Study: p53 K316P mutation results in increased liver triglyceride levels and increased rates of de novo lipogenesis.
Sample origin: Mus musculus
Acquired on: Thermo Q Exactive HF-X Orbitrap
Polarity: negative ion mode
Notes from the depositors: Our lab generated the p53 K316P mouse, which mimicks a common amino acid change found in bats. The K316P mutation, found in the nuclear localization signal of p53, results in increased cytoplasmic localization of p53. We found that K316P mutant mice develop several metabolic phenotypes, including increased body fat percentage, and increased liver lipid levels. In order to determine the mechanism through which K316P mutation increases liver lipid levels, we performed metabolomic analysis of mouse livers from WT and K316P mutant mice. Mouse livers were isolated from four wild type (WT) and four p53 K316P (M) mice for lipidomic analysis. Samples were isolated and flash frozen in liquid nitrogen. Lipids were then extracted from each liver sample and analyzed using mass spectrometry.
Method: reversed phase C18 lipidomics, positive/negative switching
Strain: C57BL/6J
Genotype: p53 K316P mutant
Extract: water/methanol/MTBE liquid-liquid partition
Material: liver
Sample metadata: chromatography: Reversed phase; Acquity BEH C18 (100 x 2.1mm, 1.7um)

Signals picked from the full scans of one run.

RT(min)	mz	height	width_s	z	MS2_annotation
9.83	911.5668	7.7e6	9	1	PI 40:5, C49H85O13P [M-H]-
9.83	743.4862	3.4e6	11	-
9.83	870.5496	2.9e6	8	-
9.83	1947.8172	2.2e6	9	-
9.85	1669.1254	1.1e7	9	1
9.85	279.2328	3.6e6	8	-
9.87	1586.1357	3.7e7	9	1
9.90	1496.0701	6.6e7	5	1
9.90	218.7204	5.5e6	5	-
9.90	1626.0674	5.4e6	4	-
9.92	738.5090	4.9e8	6	1
9.92	1522.0856	5.3e7	8	1
9.92	1504.0391	4.3e7	6	1
9.92	1478.0234	2.1e7	5	1	C82H147N2O16P2-
9.92	806.4959	5.0e6	5	-	C42H74NNaO10P-
9.92	1651.0797	4.6e6	5	1
9.92	303.2329	3.9e6	6	-
9.94	764.5245	5.7e8	6	1
9.94	747.5198	9.9e7	8	1	PG 34:1, C40H77O10P [M-H]-
9.94	1530.0548	2.6e7	5	1
9.94	1548.1008	1.5e7	11	1
9.94	764.1498	3.1e6	5	-
9.94	1513.0481	2.8e6	4	-
9.96	1572.1029	6.9e6	6	1
9.96	797.5358	4.4e6	6	-
9.98	861.5510	1.2e8	6	1
9.98	852.5771	5.2e7	8	1
9.98	792.5561	1.9e7	8	1
9.98	1568.0911	5.0e6	5	1
9.98	832.5124	4.7e6	8	1
10.00	790.5395	1.4e7	9	1
10.00	1618.1053	4.9e6	5	1
10.00	1636.1555	3.9e6	6	1
10.00	851.5646	1.4e6	15	-
10.02	828.5777	3.1e8	6	1
10.02	810.5308	2.3e8	13	1
10.02	768.5562	1.0e8	6	1
10.02	746.5144	3.1e7	6	-
10.02	723.4983	2.6e7	13	1	PA 38:4, C41H73O8P [M-H]-
10.02	1612.1531	1.8e7	5	1
